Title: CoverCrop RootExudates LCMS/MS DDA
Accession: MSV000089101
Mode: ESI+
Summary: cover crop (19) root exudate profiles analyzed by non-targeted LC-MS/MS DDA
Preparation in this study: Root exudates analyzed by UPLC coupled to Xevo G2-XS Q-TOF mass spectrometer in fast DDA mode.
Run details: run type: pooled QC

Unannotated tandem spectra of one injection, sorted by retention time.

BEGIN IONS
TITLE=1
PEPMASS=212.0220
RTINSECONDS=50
72.0843 11
78.0365 13
84.0418 9
92.9925 9
95.0264 8
108.0836 11
109.0801 10
111.0713 8
122.0403 10
122.0666 15
122.0960 8
123.0837 14
123.0945 100
125.0686 8
131.0886 12
138.0917 9
139.0780 16
150.0959 11
END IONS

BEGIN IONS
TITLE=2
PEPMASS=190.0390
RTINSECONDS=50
56.0536 5
84.0456 100
102.0564 4
117.0428 10
120.0414 4
120.0483 12
123.0861 5
130.0487 11
130.0578 6
END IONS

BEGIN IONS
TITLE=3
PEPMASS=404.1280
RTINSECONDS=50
136.0430 6
157.0813 6
170.0670 11
171.0216 7
172.0699 7
172.0788 8
211.0843 20
211.0974 15
233.0964 6
243.0720 7
248.0633 6
255.0756 10
267.0771 100
298.1222 9
309.0781 7
309.0885 11
326.1126 40
326.1224 20
END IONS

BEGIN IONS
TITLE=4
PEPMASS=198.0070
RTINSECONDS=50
81.0455 8
81.0540 9
82.0608 11
95.0046 12
109.0759 16
110.1056 34
110.9732 11
121.0702 36
121.0788 100
122.0688 12
124.0678 14
129.0735 9
135.0912 12
139.0935 19
163.0894 21
180.1458 10
181.0963 23
181.1059 11
END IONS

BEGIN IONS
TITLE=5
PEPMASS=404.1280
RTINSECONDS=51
116.1068 7
127.0378 6
145.0788 5
153.1040 6
172.0640 6
197.0817 6
211.0841 12
212.0956 10
242.0833 6
253.0960 9
255.0708 11
267.0759 100
268.0811 7
309.0904 15
309.1110 6
314.1098 10
326.1183 23
327.1166 11
END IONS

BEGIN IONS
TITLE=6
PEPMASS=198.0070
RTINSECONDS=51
79.0550 7
83.0531 20
93.0541 18
96.0450 13
98.0639 8
109.0763 11
110.0587 10
111.0640 10
112.0649 8
121.0757 100
124.0733 11
125.0456 12
135.0925 26
138.9656 11
139.0837 17
153.0890 11
163.0856 13
181.0975 9
END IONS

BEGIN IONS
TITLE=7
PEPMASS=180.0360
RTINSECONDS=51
80.0484 26
92.0541 26
106.0673 39
108.0824 23
116.0467 30
117.0569 57
118.0702 55
121.0752 31
122.0672 24
122.0969 28
123.0712 23
124.0489 37
125.0422 22
134.0314 29
134.0609 87
134.0978 28
135.0293 50
152.0327 100
END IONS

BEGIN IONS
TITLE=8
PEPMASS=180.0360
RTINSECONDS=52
94.0692 24
96.0458 12
106.0259 27
106.0331 12
116.0456 20
116.0570 14
118.0758 15
120.0792 19
121.0631 16
121.0834 22
134.0542 23
135.0136 19
135.0539 17
135.1013 29
136.0490 12
136.0798 17
152.0337 100
153.0505 18
END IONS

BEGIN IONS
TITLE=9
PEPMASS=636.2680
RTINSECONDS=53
391.1821 100
391.1990 19
392.1830 20
534.2492 4
576.2416 8
619.2540 4
END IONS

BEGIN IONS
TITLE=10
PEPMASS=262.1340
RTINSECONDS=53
57.0391 11
70.0664 5
96.0472 33
97.0279 6
126.0583 7
126.0918 6
130.0465 8
130.0579 7
144.0617 11
144.0690 18
145.0707 5
162.0796 11
178.1310 11
188.0780 5
226.1467 6
227.1495 5
244.1545 100
245.1593 11
END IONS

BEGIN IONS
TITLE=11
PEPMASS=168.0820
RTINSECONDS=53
78.0342 7
78.0387 7
81.0580 8
90.9948 6
95.0661 22
95.0732 7
97.0767 6
107.0596 12
109.0754 52
120.0801 14
122.0211 39
122.0955 16
123.0903 100
123.0983 58
124.0845 6
124.1023 8
150.0690 6
152.0959 6
END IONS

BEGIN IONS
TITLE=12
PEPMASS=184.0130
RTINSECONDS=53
84.9609 8
84.9650 12
85.0781 11
92.0539 18
93.0561 10
97.0099 8
109.0847 22
111.0448 8
123.0103 11
124.8953 15
126.0899 11
135.0992 8
137.0862 10
138.0087 15
139.0538 10
148.0739 12
166.0343 100
167.0352 23
END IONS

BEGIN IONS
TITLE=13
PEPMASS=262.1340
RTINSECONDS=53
83.0871 6
96.0428 16
96.0524 6
97.0153 7
97.0265 9
115.0382 12
126.0539 12
127.0421 10
128.1158 5
130.0494 13
144.0662 10
145.0592 9
154.0405 7
154.0916 8
164.1071 6
178.1211 7
226.1434 29
244.1535 100
END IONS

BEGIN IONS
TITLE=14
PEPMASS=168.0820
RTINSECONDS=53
65.0380 9
84.0792 9
84.9580 7
95.0550 7
95.0617 16
106.0658 7
108.0770 21
108.0870 8
109.0765 40
110.0998 34
111.0993 8
122.0222 60
122.0302 11
122.0828 10
123.0909 100
133.0416 11
141.0517 14
153.0740 17
END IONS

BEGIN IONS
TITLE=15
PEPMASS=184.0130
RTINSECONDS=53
53.0020 6
84.9638 19
97.0078 15
97.9733 7
97.9945 7
101.0235 8
108.0503 9
109.0683 13
111.0301 6
111.0954 11
122.0212 8
124.0253 9
124.0417 11
124.9935 11
125.0058 8
139.0977 18
166.0318 100
166.1165 6
END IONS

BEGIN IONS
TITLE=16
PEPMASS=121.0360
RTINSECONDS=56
51.0240 5
66.0329 5
77.0397 100
78.0439 5
79.0569 5
81.0693 10
91.0501 6
91.0576 17
93.0582 7
93.0710 15
94.0587 6
103.0477 5
103.0546 5
104.0574 6
106.0705 25
107.0727 11
108.0841 5
END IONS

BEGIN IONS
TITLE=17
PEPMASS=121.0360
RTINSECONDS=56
67.0560 6
77.0389 100
78.0403 5
79.0540 20
79.0608 8
81.0748 6
91.0551 28
91.0605 28
92.0482 9
93.0567 7
94.0638 6
102.0467 16
103.0429 5
103.0555 42
104.0610 12
106.0655 13
107.0702 24
107.0807 6
END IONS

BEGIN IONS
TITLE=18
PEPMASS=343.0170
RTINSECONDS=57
96.0047 10
110.9996 10
120.0888 11
125.0321 22
126.9958 14
154.0083 100
215.0152 27
215.0232 11
231.1354 14
255.9990 11
256.0160 16
257.0370 17
280.0776 12
283.0070 42
283.0212 30
284.0094 12
287.1903 10
308.2168 14
END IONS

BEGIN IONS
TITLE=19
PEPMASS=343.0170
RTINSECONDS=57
115.0416 11
125.0340 31
125.0396 13
126.0841 14
128.0296 12
153.1129 9
154.0092 45
165.0720 7
175.0494 8
193.0757 8
195.1088 7
215.0085 22
240.0037 8
253.0775 7
257.0319 17
258.0337 10
283.0158 100
324.9847 7
END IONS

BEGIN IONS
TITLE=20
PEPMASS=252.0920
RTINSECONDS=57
84.0463 15
105.0016 11
105.0090 12
107.0657 12
109.1001 27
111.0351 12
114.0436 14
124.0450 11
147.0900 15
149.0209 100
150.0282 13
150.1280 11
152.0710 14
163.1047 11
164.0507 14
166.0014 20
193.0476 47
193.0613 16
END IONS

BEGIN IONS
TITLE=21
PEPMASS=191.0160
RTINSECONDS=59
71.0708 6
90.0390 14
95.0638 9
104.0534 5
117.0461 100
118.0453 14
118.0715 19
120.0443 5
132.0886 5
137.0881 10
145.0391 71
145.0460 20
146.0447 14
146.1006 6
147.0565 6
148.0784 6
149.0398 5
150.0927 5
END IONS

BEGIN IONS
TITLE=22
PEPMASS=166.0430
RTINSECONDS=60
55.0344 10
77.0396 7
84.9604 18
92.0484 7
103.0535 9
107.0624 8
110.0318 9
110.0362 19
120.0807 31
120.0904 9
121.0499 14
121.0827 13
135.0275 10
135.0347 22
148.0739 10
149.0467 100
149.0583 15
150.0505 11
END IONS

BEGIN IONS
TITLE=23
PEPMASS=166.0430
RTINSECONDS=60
82.0468 5
84.9618 43
92.0546 7
93.0460 6
96.0530 8
103.0561 7
106.0647 4
110.0315 10
110.0378 21
120.0797 28
121.0509 5
121.0899 20
125.0873 6
135.0251 5
135.0326 18
136.0446 12
149.0463 100
151.0646 6
END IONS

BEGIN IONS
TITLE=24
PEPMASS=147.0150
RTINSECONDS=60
60.9873 12
65.0297 5
65.0399 6
84.0432 9
84.0476 7
88.9827 5
91.0544 100
92.0657 7
101.0431 14
116.0642 7
118.0572 6
119.0403 7
119.0551 31
120.0799 7
121.0650 5
129.0393 7
129.0468 10
130.0444 10
END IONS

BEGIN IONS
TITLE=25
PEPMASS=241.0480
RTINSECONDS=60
83.0766 26
84.0762 28
84.0863 96
91.0622 26
111.0510 26
112.1125 26
125.0327 24
128.1082 38
136.9265 43
142.9147 28
144.1153 47
151.0345 27
154.0182 36
154.0233 100
168.0754 27
177.1107 23
196.0956 64
198.1105 26
END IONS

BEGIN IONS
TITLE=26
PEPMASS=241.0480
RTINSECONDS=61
66.0383 17
80.0530 16
81.0451 39
92.0516 14
96.0483 29
96.0815 18
108.0867 15
111.0509 29
112.0362 16
122.0693 15
127.0336 24
131.0234 16
136.9341 24
150.0621 31
154.0232 60
163.0897 18
195.0907 23
196.0993 100
END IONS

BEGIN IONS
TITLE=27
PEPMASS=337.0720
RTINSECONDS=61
86.0614 16
88.0383 12
98.0669 43
116.0397 17
131.9979 19
134.0480 10
144.0655 100
144.0771 18
145.0786 10
158.0282 11
168.0678 8
172.0778 12
184.0650 9
220.0308 10
234.0731 14
247.0186 11
264.0672 13
321.0551 12
END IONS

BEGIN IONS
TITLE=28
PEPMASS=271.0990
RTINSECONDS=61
61.0429 14
97.0641 10
97.9737 10
106.0659 8
110.0990 8
115.0537 8
116.0753 9
128.0526 21
134.0603 10
142.0414 8
149.1127 14
151.0797 8
158.0807 8
175.0134 10
175.0710 100
194.0853 8
253.1221 15
253.1291 8
END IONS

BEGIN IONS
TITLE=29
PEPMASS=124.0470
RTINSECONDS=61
69.0697 9
77.0348 9
77.0403 56
79.0547 30
80.0503 100
80.0943 9
81.0490 11
81.0584 78
81.0646 37
82.0702 11
91.0390 10
94.0618 15
94.0770 16
95.0762 12
96.0831 15
106.0692 9
108.0464 22
109.0532 22
END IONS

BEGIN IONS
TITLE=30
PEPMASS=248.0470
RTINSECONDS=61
84.0456 100
95.0268 10
98.0562 10
101.0248 34
102.0569 17
120.0442 14
126.0635 10
133.0910 9
138.0536 63
138.0634 36
139.0596 10
146.9475 11
150.0597 16
156.0508 10
162.0627 20
166.0548 10
167.0031 11
174.0904 10
END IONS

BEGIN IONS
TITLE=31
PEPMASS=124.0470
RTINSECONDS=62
67.0421 15
77.0403 34
78.0389 18
79.0543 43
80.0456 41
80.0530 100
81.0573 71
82.0677 37
83.0458 11
91.0595 12
94.0666 19
96.0786 18
106.0631 26
108.0501 17
109.0495 16
109.0565 31
109.0759 12
109.0848 14
END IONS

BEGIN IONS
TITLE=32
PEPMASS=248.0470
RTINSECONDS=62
73.0332 8
84.0398 19
84.0443 52
96.0497 13
101.0217 26
102.0582 19
104.0582 10
106.0449 10
107.0641 19
118.0655 11
125.0605 8
138.0527 67
138.0600 100
165.9610 10
166.0520 13
189.0377 13
203.1232 9
212.1345 8
END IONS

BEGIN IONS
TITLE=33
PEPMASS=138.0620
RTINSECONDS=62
53.0440 8
65.0387 13
77.0400 89
78.0410 9
91.0522 37
91.0598 45
92.0519 45
93.0704 59
94.0680 83
95.0734 29
96.0854 9
103.0550 11
108.0820 8
110.0982 11
120.0820 100
121.0269 9
121.0775 12
123.0686 8
END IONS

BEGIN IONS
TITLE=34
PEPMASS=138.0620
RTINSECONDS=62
65.0376 16
77.0396 62
80.0522 27
91.0524 45
91.0602 23
92.0473 50
92.0628 27
93.0544 15
93.0704 100
94.0643 69
94.0698 64
95.0716 19
95.0794 34
96.0502 17
108.0519 15
108.0792 20
120.0808 91
121.0866 29
END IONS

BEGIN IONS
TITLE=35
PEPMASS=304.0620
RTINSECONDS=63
84.0424 5
115.9927 8
124.0802 6
145.0798 22
155.0555 9
155.0649 22
170.0719 6
171.0632 9
173.0643 6
183.0525 6
185.0917 38
189.0743 5
191.0621 6
199.0519 21
201.0665 100
202.0669 7
214.0973 5
224.0326 7
END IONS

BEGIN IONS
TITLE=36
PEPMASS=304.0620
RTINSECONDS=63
114.9894 6
129.1119 6
130.0666 5
155.0623 23
156.0663 5
158.0609 6
162.1146 4
183.0564 11
185.0907 12
199.0492 11
201.0667 100
202.0706 18
END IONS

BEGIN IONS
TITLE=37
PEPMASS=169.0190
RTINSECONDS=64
69.9358 9
69.9885 11
77.0428 16
80.0507 17
81.0695 12
83.0476 7
93.0626 12
95.0615 20
109.0479 12
109.0759 100
110.0855 16
123.0921 59
124.0344 10
124.0495 12
124.0749 24
134.0611 10
134.0689 15
151.0546 9
END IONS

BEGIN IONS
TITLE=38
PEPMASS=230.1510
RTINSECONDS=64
72.0811 8
84.0899 11
96.0869 11
100.0769 100
101.0782 12
108.0485 21
114.0586 13
121.0684 12
123.0399 9
126.9888 9
130.9028 10
131.0882 8
150.0269 12
153.0566 11
154.0906 9
167.0679 12
177.9700 14
184.0874 11
END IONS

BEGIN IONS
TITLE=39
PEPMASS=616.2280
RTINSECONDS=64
253.0818 4
281.0706 4
324.1288 9
326.1850 13
330.7849 6
331.1673 5
344.1107 10
407.1098 8
413.1543 23
413.1718 100
414.1701 7
456.0717 5
489.0319 5
502.1734 9
571.2216 6
599.2469 10
605.3181 5
END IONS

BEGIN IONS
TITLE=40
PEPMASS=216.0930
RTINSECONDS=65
69.0102 8
70.0639 7
71.0501 7
98.0640 7
111.0435 100
111.0858 7
112.0795 9
113.0685 7
119.0645 11
128.0474 7
142.0859 15
146.1078 11
147.0732 15
153.0751 7
157.0511 37
170.0595 11
170.0788 14
189.0851 11
END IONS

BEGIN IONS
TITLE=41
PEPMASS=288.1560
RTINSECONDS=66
85.0437 4
88.0442 6
96.0497 5
98.0613 5
100.0402 6
100.0798 9
101.0672 5
110.0702 4
112.1206 8
118.0839 4
125.0675 6
127.0405 100
140.0714 18
140.0782 6
155.0029 4
158.0829 34
160.0664 5
228.1329 4
END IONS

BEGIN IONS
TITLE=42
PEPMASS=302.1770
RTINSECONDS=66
83.0883 20
83.0923 11
100.1097 88
100.1157 100
101.1183 19
115.0935 11
131.0653 12
144.0427 10
145.0771 13
152.0674 9
154.1396 9
155.0675 13
198.0784 12
199.0585 13
199.0805 10
239.0668 10
240.1120 14
247.1814 21
END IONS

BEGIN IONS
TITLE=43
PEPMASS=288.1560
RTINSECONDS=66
70.0627 5
84.0418 7
97.0316 5
100.0774 30
100.1185 5
114.0936 5
126.0515 5
127.0398 100
138.0966 6
139.0309 5
140.0704 16
154.0878 8
156.0655 7
158.0807 37
158.0875 15
165.1459 5
170.0677 6
198.0813 8
END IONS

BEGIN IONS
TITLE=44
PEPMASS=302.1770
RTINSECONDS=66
83.0874 61
83.0921 29
95.0754 6
100.0780 6
100.1107 100
100.1211 38
115.0415 13
116.0737 8
123.0951 12
135.0947 8
155.0577 7
178.0938 6
199.0632 8
201.0641 6
201.0750 7
205.0639 9
242.9955 8
285.0982 10
END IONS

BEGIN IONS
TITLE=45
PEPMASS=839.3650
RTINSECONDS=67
130.0555 15
210.0960 13
391.1757 34
391.1877 100
449.1832 11
470.2113 10
498.2231 17
499.2038 38
499.2235 10
558.2473 26
558.2623 15
576.2379 14
594.2704 13
619.2776 15
636.2960 26
779.3173 11
779.3474 11
822.3204 11
END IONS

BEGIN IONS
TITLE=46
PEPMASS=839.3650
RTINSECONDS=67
228.0971 21
246.1127 22
391.1738 56
391.1913 100
391.2099 19
392.1753 16
449.1854 16
469.2001 19
498.2236 44
500.2107 16
500.2234 15
540.2186 14
540.2327 45
558.2417 64
576.2486 17
779.3510 20
780.3616 21
839.3616 41
END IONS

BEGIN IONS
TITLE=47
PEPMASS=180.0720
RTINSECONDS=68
77.0413 11
92.0473 11
97.0333 14
106.0640 11
107.0544 12
109.0809 20
118.0647 12
119.0669 19
120.0800 21
120.0866 39
121.0765 12
121.0869 34
121.0933 13
122.0971 12
134.0938 20
135.1051 100
136.0847 14
164.0727 16
END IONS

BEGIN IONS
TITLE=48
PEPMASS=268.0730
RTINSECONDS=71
91.0588 6
103.0462 6
109.9687 14
110.0076 8
119.0356 5
136.0646 100
138.9892 8
140.9442 5
148.0400 7
151.0955 5
159.9751 5
161.0393 6
162.0755 5
179.0491 7
194.0901 8
209.1014 11
248.9682 5
252.1115 7
END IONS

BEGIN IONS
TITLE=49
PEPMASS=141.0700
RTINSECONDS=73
54.0379 5
78.0488 8
80.0525 9
81.0451 12
81.0605 9
81.9613 5
82.9441 5
94.0679 6
95.0597 28
96.0605 14
96.0644 5
107.0614 100
108.0599 7
108.0686 52
109.0757 21
123.0943 66
124.0608 10
124.1035 6
END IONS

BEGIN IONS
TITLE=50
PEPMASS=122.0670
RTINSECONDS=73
67.0428 6
67.0580 12
77.0392 70
78.0319 6
78.0445 8
79.0582 60
80.0571 12
94.0520 7
96.0802 7
106.0629 31
107.0583 44
107.0660 100
107.0752 72
108.0683 7
108.0774 18
120.0799 11
END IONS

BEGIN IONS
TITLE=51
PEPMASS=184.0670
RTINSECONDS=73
77.0381 10
78.0381 14
84.9622 67
91.0576 14
95.0631 10
96.0749 13
98.9686 10
103.0562 18
109.0792 18
120.0742 16
120.0820 12
124.8991 13
130.0636 21
131.0651 14
133.0530 14
142.9040 10
148.0396 21
148.0799 100
END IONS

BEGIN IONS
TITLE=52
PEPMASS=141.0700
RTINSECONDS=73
53.0296 9
67.0518 5
68.0479 6
68.0531 7
80.0535 24
81.0470 5
93.0652 8
94.0583 10
94.0681 12
95.0620 65
96.0788 5
107.0588 64
108.0672 11
108.0735 28
109.0805 11
123.0545 10
123.0936 100
124.0751 6
END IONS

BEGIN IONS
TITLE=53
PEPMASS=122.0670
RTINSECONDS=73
77.0362 64
77.0421 75
78.0418 13
79.0519 100
79.0569 50
80.0515 17
80.0604 14
91.0514 11
92.0522 37
93.0714 20
94.0679 12
103.0561 11
106.0578 11
106.0664 89
107.0582 51
107.0700 91
107.0785 66
120.0809 49
END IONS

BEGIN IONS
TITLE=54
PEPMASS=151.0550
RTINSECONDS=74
58.0653 9
77.0389 24
77.0468 8
79.0554 57
79.0600 39
95.0746 7
104.0478 6
106.0669 100
108.0803 6
109.0822 7
110.0407 24
117.0573 7
124.0460 4
125.0485 5
133.0354 9
133.0771 16
134.1001 10
135.0263 6
END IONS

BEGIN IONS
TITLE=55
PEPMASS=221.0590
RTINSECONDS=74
88.0419 7
90.0402 10
130.0653 100
130.0742 22
131.0642 10
132.0449 26
132.0492 11
133.0869 8
133.0936 16
133.1035 6
135.0500 10
144.0518 7
150.0838 14
157.0810 20
158.0581 38
158.0644 33
164.0695 33
186.0287 9
END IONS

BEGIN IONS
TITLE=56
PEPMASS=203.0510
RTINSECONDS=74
70.0313 12
84.0455 7
90.0497 7
123.0935 14
123.0982 6
126.0591 9
127.0466 7
130.0647 100
130.0735 33
131.0720 17
140.0354 15
156.0750 18
157.0779 51
158.0607 10
158.1154 8
158.9996 12
162.1209 8
174.1273 7
END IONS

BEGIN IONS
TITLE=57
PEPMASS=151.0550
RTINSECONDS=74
58.0623 10
77.0369 25
77.0427 25
79.0541 35
79.0578 16
82.0648 14
93.0556 9
106.0654 100
107.0681 8
108.0591 22
109.0770 16
110.0351 19
110.0432 10
117.0547 12
133.0761 23
134.0931 14
134.0992 35
135.0343 8
END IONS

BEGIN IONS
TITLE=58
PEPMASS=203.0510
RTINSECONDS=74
99.0466 5
100.0309 5
124.9936 5
125.0854 6
128.0498 5
130.0653 100
131.0633 19
131.0712 9
134.0730 6
147.9799 5
148.0752 5
150.0529 15
157.0773 26
158.0809 27
162.0228 5
162.1257 5
174.0894 5
186.1264 5
END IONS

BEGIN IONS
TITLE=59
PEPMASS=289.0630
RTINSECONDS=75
81.0376 7
82.0291 12
98.0315 9
100.1251 11
118.1096 8
125.0256 6
127.0045 7
127.0403 100
128.0316 9
128.0434 9
128.0835 7
133.0708 7
144.0307 17
158.0649 10
188.1056 7
191.0384 8
225.0586 9
231.8658 8
END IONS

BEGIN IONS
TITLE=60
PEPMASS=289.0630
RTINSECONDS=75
84.0456 6
86.0681 16
114.0538 10
114.0977 9
126.0431 7
126.0509 7
127.0382 100
127.0500 16
144.0341 17
161.1194 13
166.0857 12
184.1047 9
190.0331 10
191.0925 11
220.9206 6
244.1218 10
244.1804 6
247.1096 8
END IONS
